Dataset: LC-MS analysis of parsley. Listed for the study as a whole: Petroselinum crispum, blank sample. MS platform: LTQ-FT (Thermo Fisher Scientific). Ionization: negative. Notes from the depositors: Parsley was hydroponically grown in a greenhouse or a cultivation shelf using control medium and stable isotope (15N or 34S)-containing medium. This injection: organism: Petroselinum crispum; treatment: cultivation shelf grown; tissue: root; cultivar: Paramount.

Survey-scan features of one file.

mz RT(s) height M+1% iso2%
675.754 3231 2.1e4 - -
483.074 3231 2.0e4 - -
518.840 3231 2.0e4 - -
1125.886 3231 2.0e4 - -
789.654 3231 1.9e4 - -
847.073 3231 1.8e4 - -
986.437 3231 1.6e4 82 -
613.695 3231 1.6e4 - -
482.104 3231 1.6e4 - -
1185.530 3231 1.5e4 68 -
813.225 3231 1.5e4 60 -
518.094 3231 1.5e4 - -
604.274 3231 1.5e4 57 -
671.971 3231 1.5e4 - -
483.723 3231 1.5e4 - -
1354.015 3231 1.4e4 - -
479.855 3231 1.4e4 - -
1163.599 3231 1.4e4 73 -
502.512 3231 1.4e4 - -
1105.497 3231 1.3e4 - -
520.716 3231 1.3e4 - -
674.489 3231 1.3e4 - -
1152.043 3231 1.3e4 - -
1180.540 3233 6.3e4 68 -
614.743 3233 4.0e4 - -
517.721 3233 4.0e4 - -
843.106 3233 3.9e4 - -
1164.507 3233 3.6e4 - -
1491.401 3233 3.3e4 - -
1118.885 3233 3.2e4 - -
1182.066 3233 3.1e4 130 -
516.978 3233 3.0e4 - -
1490.734 3233 2.9e4 - -
1118.000 3233 2.9e4 175 -
560.327 3233 2.5e4 - -
563.836 3233 2.2e4 - -
673.228 3233 2.1e4 - -
883.343 3233 2.0e4 83 -
695.292 3233 2.0e4 - -
610.574 3233 1.9e4 - -
